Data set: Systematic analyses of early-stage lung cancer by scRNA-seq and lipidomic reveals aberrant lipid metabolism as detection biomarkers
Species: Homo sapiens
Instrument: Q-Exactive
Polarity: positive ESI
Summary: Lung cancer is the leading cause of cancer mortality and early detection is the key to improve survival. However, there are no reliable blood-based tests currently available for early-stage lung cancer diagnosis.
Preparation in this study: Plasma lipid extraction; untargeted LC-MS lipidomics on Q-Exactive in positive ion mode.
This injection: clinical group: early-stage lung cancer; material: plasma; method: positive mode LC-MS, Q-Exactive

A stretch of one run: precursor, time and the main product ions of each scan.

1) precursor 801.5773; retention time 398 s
Mass,abundance [%]
755.5734,5
681.5347,4
663.5233,4
444.2731,5
443.2689,43
415.2760,8
397.2624,7
360.2502,4
359.2476,29
342.2402,10
341.2370,100
324.2294,3
323.2257,24
184.0738,5

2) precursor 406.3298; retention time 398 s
Mass,abundance [%]
406.3302,16
366.3287,16
365.3246,100
360.3241,5
99.0635,11

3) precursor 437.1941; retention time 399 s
Mass,abundance [%]
437.1928,100
419.3678,2
403.2912,3
341.3060,2
202.0255,2
102.1279,3
97.1011,2
95.0865,2
91.9285,4
89.0602,3
81.0706,2
71.0861,1

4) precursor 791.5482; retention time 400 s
Mass,abundance [%]
791.5488,4
756.5725,4
755.5718,9
681.5348,7
663.5251,7
433.2392,8
415.2740,12
397.2629,8
359.2474,28
342.2403,10
341.2370,100
323.2256,28
184.0739,13
149.0129,3

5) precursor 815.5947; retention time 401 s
Mass,abundance [%]
632.4935,3
631.4940,4
458.2878,9
457.2846,53
415.2745,6
397.2643,6
360.2528,4
359.2476,32
342.2405,11
341.2370,100
323.2257,27
190.9453,5
184.0741,7

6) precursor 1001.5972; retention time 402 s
Mass,abundance [%]
644.2976,21
643.2940,100
381.2969,3
260.1731,7
259.1697,36
203.1072,8
184.0739,11
86.0972,3

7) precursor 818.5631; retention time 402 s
Mass,abundance [%]
461.2626,8
460.2592,58
415.2730,4
397.2643,6
360.2521,6
359.2475,32
343.2439,4
342.2397,17
341.2370,100
323.2254,25
192.9424,7
184.0740,6
149.0125,4
131.0018,4

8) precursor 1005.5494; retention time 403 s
Mass,abundance [%]
970.5745,42
969.5714,100
706.3665,4
646.3001,6
645.2975,6
644.2941,3
259.1698,4
184.0737,30
125.0001,4
86.0972,8

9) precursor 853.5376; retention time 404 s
Mass,abundance [%]
496.2365,13
495.8360,7
495.2328,100
378.2903,6
359.2462,9
341.2370,34
323.2256,9
246.9797,27
228.9688,25
184.0738,24
149.0123,12
131.0019,6
91.9284,6
86.0971,7

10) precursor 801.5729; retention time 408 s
Mass,abundance [%]
755.5670,7
681.5337,5
663.5237,6
444.2709,7
443.2686,46
415.2736,9
397.2622,11
359.2478,33
342.2389,11
341.2370,100
324.2308,5
323.2253,26
184.0736,10
91.9334,5

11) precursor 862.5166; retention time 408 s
Mass,abundance [%]
862.5172,13
643.4886,5
184.0738,100
125.0004,8
86.0972,20

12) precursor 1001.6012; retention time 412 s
Mass,abundance [%]
644.2979,21
643.2934,100
184.0737,24
125.0002,4
91.9314,3
86.0973,9

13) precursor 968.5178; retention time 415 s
Mass,abundance [%]
968.5167,12
184.0739,100
125.0002,12
86.0972,22

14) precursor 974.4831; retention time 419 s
Mass,abundance [%]
974.4856,17
185.0773,5
184.0739,100
125.0004,14
86.0973,27

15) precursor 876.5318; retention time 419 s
Mass,abundance [%]
876.5230,11
184.0739,100
125.0005,11
91.9312,12
86.0975,14

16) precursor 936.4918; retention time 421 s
Mass,abundance [%]
936.4919,20
185.0772,6
184.0739,100
125.0004,11
86.0973,23

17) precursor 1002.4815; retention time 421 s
Mass,abundance [%]
1002.4827,29
198.0891,5
185.0769,4
184.0739,100
125.0002,18
91.9292,11
86.0973,30

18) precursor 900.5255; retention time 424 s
Mass,abundance [%]
900.5254,16
748.6360,4
693.2410,4
656.0541,4
644.2217,4
643.4924,4
540.4116,4
441.5421,4
184.0739,100
146.9822,4
125.0003,7
94.9229,3
91.9304,5
86.0970,20

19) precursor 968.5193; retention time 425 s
Mass,abundance [%]
968.5145,12
932.5357,4
185.0771,6
184.0739,100
125.0003,12
91.9317,6
86.0972,22
71.0737,3

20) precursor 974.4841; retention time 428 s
Mass,abundance [%]
974.4862,14
185.0773,6
184.0738,100
125.0000,12
91.9327,9
86.0971,22

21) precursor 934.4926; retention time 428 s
Mass,abundance [%]
934.4940,21
184.0739,100
125.0001,13
91.9316,5
86.0973,17

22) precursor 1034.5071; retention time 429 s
Mass,abundance [%]
1034.4984,24
185.0773,4
184.0738,100
125.0001,17
91.9304,3
86.0972,22

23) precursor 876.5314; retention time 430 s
Mass,abundance [%]
876.5263,10
184.0739,100
125.0005,13
86.0972,21

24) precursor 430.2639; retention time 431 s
Mass,abundance [%]
430.2632,35
394.2860,8
359.3124,20
358.3088,100
165.0919,6
91.9316,4
90.9773,6
85.0654,3
59.0612,10

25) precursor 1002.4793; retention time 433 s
Mass,abundance [%]
1002.4720,26
198.0890,9
185.0764,4
184.0739,100
125.0002,16
91.9313,8
86.0972,32

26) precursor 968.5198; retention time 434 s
Mass,abundance [%]
968.5230,10
932.5341,3
185.0768,5
184.0739,100
125.0003,14
86.0973,20

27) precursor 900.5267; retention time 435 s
Mass,abundance [%]
900.5200,11
864.5358,3
184.0739,100
125.0003,14
86.0973,24

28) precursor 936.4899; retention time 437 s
Mass,abundance [%]
936.4886,20
185.0772,4
184.0739,100
125.0004,14
91.9327,4
86.0972,26

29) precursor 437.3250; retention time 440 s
Mass,abundance [%]
437.3244,88
239.1489,4
102.1284,100
91.9300,8
89.0601,4
73.0291,3
60.0815,3
59.0612,4

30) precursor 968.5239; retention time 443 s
Mass,abundance [%]
968.5281,11
185.0770,4
184.0739,100
125.0003,13
91.9302,6
86.0972,22

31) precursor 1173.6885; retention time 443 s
Mass,abundance [%]
1173.6882,100
1145.6871,6
953.5149,2
952.5218,2
909.5065,2
640.8069,2
360.8168,1
219.1757,8
184.0745,7
158.9555,1
133.1292,1
114.9138,1
91.9325,12

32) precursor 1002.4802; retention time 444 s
Mass,abundance [%]
1002.4730,30
184.0739,100
139.0158,4
125.0001,14
86.0973,29

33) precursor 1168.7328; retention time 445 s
Mass,abundance [%]
703.2656,4
260.1735,14
259.1697,100
219.1751,4
219.1023,7
203.1075,20
188.0837,6
184.0738,5
163.0389,6
91.9327,5

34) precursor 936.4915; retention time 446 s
Mass,abundance [%]
936.4894,19
878.5251,4
185.0780,5
184.0739,100
125.0003,12
91.9330,4
86.0972,21

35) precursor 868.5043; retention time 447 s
Mass,abundance [%]
868.5024,11
593.6507,3
184.0739,100
125.0002,14
91.9343,4
91.9286,7
86.0973,25

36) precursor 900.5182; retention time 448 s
Mass,abundance [%]
900.5155,21
645.5072,4
644.4960,12
643.4915,18
184.0738,100
146.9819,10
125.0002,13
107.0859,4
91.9341,12
91.9277,13
88.1129,3
86.0973,26

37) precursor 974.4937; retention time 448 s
Mass,abundance [%]
974.4897,13
185.0777,9
184.0739,100
125.0005,12
91.9311,8
86.0973,23

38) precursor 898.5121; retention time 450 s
Mass,abundance [%]
898.5109,82
839.4329,13
644.4950,37
643.4928,100
501.8597,8
264.7063,8
214.0684,7
185.0784,8
184.0741,100
146.9818,34
145.0678,7
124.9998,8
91.9309,14
86.0972,73

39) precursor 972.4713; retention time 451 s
Mass,abundance [%]
972.4739,13
185.0766,5
184.0738,100
125.0002,13
86.0972,21
71.0737,4

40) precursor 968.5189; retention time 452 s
Mass,abundance [%]
968.5186,12
900.5071,4
185.0765,6
184.0738,100
125.0003,15
91.9299,4
86.0972,21
71.0736,3

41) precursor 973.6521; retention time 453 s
Mass,abundance [%]
185.0772,6
184.0739,100
125.0003,14
86.0972,26

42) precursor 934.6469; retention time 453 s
Mass,abundance [%]
749.4274,24
731.4191,16
693.3641,25
527.3017,40
471.2387,37
415.1758,55
259.1699,15
219.1746,47
184.0738,100
163.1121,66
149.0600,17
107.0497,35
86.0971,17
83.0499,25

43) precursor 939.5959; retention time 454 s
Mass,abundance [%]
939.5996,100
661.4127,3
220.1789,3
219.1748,20
185.0780,2
184.0740,39
125.0003,4
86.0974,11

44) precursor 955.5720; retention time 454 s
Mass,abundance [%]
955.5733,100
185.0780,2
184.0740,54
125.0008,7
91.9312,6
86.0973,15

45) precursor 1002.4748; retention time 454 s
Mass,abundance [%]
1002.4813,37
198.0898,4
184.0738,100
125.0002,15
91.9317,4
86.9093,7
86.0972,27
84.9120,33
71.0736,3

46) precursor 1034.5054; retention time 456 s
Mass,abundance [%]
1034.5076,21
185.0772,3
184.0739,100
125.0004,15
91.9301,12
86.0972,26

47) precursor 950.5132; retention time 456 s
Mass,abundance [%]
950.5087,21
185.0774,7
184.0737,100
125.0002,14
86.0972,25

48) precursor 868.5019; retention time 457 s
Mass,abundance [%]
868.4931,13
184.0739,100
125.0003,9
91.9286,4
86.0971,20

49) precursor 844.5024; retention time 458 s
Mass,abundance [%]
844.4979,14
308.9670,3
184.0738,100
125.0002,14
91.9334,17
91.9271,6
86.0972,27
59.0610,5

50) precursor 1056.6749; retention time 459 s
Mass,abundance [%]
184.0737,22
140.0686,100
91.9344,5
91.9281,8
86.0970,3
74.0974,10

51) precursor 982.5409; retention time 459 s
Mass,abundance [%]
259.1701,18
185.0773,5
184.0739,100
125.0003,11
86.0972,26

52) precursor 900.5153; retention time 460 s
Mass,abundance [%]
900.5125,21
864.5429,4
644.4923,9
643.4869,16
184.0739,100
125.0001,9
91.9319,3
86.0972,27
71.0737,3

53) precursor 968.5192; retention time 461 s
Mass,abundance [%]
968.5201,12
259.1695,7
185.0771,4
184.0739,100
125.0002,12
91.9310,3
86.0972,20

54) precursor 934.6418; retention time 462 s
Mass,abundance [%]
749.4275,47
731.4170,27
693.3633,41
675.3536,19
637.3022,25
527.3018,72
471.2388,63
415.1760,82
219.1748,70
184.0737,32
163.1120,100
149.0600,26
107.0497,55
83.0499,33

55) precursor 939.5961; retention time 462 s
Mass,abundance [%]
939.5983,100
661.4099,4
631.4042,2
220.1787,2
219.1956,1
219.1747,21
203.1443,2
185.0780,1
184.0740,18
125.0006,2
91.9339,2
91.9276,1
86.0972,4
83.0499,1

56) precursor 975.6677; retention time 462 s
Mass,abundance [%]
184.0740,100
125.0004,11
86.0972,21

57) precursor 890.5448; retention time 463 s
Mass,abundance [%]
890.5412,16
198.0897,9
184.0739,100
125.0000,8
91.9283,3
86.0973,18

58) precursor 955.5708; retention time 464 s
Mass,abundance [%]
955.5723,100
578.4938,1
185.0776,3
184.0739,48
125.0004,9
91.9309,8
86.0973,12

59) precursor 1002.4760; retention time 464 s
Mass,abundance [%]
1002.4714,25
185.0771,4
184.0738,100
125.0002,12
91.9322,5
86.0971,27
84.9121,14

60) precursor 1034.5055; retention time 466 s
Mass,abundance [%]
1034.5060,21
185.0771,6
184.0739,100
125.0004,15
91.9313,12
86.0973,24
